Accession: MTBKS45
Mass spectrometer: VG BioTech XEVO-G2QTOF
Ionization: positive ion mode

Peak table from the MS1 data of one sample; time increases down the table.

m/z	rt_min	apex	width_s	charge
158.006	3.61	2.7e2	1	-
353.178	3.61	2.7e2	1	-
141.958	3.61	4.4e2	2	-
787.234	3.61	3.6e2	1	-
1095.302	3.62	3.3e2	1	-
141.963	3.62	2.7e2	1	-
128.951	3.63	3.3e2	1	-
647.214	3.63	2.7e2	1	-
741.214	3.63	3.4e2	1	-
197.120	3.63	2.7e2	1	-
741.228	3.63	4.6e2	1	-
158.002	3.64	3.0e2	1	-
161.077	3.64	2.9e2	1	-
112.017	3.64	2.9e2	2	-
1345.348	3.64	3.4e2	2	-
335.162	3.64	4.1e2	2	-
130.966	3.65	4.1e2	1	-
208.070	3.65	3.2e2	2	-
1344.379	3.65	2.7e2	1	-
147.043	3.65	2.6e2	1	-
325.054	3.66	3.0e2	1	-
175.148	3.67	5.3e2	2	-
335.161	3.67	3.0e2	1	-
167.142	3.67	2.8e2	1	-
227.166	3.68	3.4e2	1	-
191.141	3.68	4.8e2	1	-
158.004	3.68	3.4e2	1	-
287.058	3.68	2.8e2	1	-
186.958	3.69	3.8e2	1	-
633.124	3.69	3.1e2	1	-
141.958	3.70	3.8e2	1	-
633.118	3.70	2.8e2	2	-
321.098	3.70	4.2e2	3	-
200.093	3.70	4.1e2	2	-
182.988	3.70	3.1e2	2	-
450.108	3.70	3.0e2	1	-
889.234	3.71	2.7e2	1	-
154.991	3.71	3.8e2	1	-
1361.363	3.71	4.7e2	1	1
225.149	3.71	2.8e2	1	-
207.063	3.72	4.3e2	3	-
162.055	3.72	3.6e2	1	-
889.231	3.72	3.4e2	1	-
207.067	3.72	4.2e2	1	-
199.990	3.72	2.8e2	1	-
158.005	3.73	3.0e2	1	-
171.148	3.73	3.1e2	1	-
162.060	3.73	2.8e2	1	-
450.105	3.73	5.0e2	1	-
141.960	3.74	3.3e2	2	-
627.189	3.74	2.6e2	1	-
182.986	3.75	3.4e2	1	-
1361.344	3.75	2.8e2	2	-
627.172	3.75	3.2e2	1	-
154.993	3.75	2.6e2	3	-
207.138	3.75	3.2e2	2	-
340.159	3.75	3.0e2	1	-
520.180	3.75	2.7e2	1	-
130.967	3.76	4.6e2	5	-
112.018	3.76	3.6e2	1	-
463.117	3.76	2.9e2	1	-
231.051	3.76	5.9e2	2	-
321.095	3.77	3.7e2	1	-
353.172	3.77	2.6e2	0	-
127.039	3.78	5.3e2	2	-
353.167	3.78	3.7e2	1	-
340.162	3.78	5.4e2	2	-
975.237	3.78	3.3e2	2	-
575.172	3.78	3.0e2	1	-
112.018	3.78	3.0e2	2	-
443.306	3.79	3.6e2	1	-
141.961	3.79	4.4e2	1	-
171.994	3.79	2.9e2	2	-
113.963	3.80	2.8e2	1	-
353.173	3.80	3.8e2	1	-
315.134	3.80	3.8e2	2	-
158.004	3.81	5.8e2	0	-
975.238	3.82	4.6e2	2	-
207.070	3.82	3.5e2	1	-
113.965	3.82	3.0e2	2	-
625.183	3.83	2.9e2	2	-
595.176	3.83	2.7e2	1	-
993.255	3.83	3.1e2	1	-
162.095	3.84	3.6e2	2	-
219.100	3.84	3.1e2	1	-
207.066	3.84	4.0e2	1	-
151.075	3.84	4.7e2	2	-
109.066	3.84	2.8e2	1	-
369.191	3.84	2.8e2	1	-
189.127	3.85	4.4e2	3	-
318.137	3.85	3.3e2	1	-
182.988	3.85	3.2e2	1	-
369.195	3.86	3.8e2	1	-
425.157	3.86	4.6e2	1	-
189.132	3.86	3.2e2	1	-
171.994	3.86	3.0e2	1	-
199.986	3.86	2.8e2	1	-
310.143	3.86	5.7e2	1	2
279.093	3.86	2.7e2	1	-
182.986	3.87	3.1e2	1	-
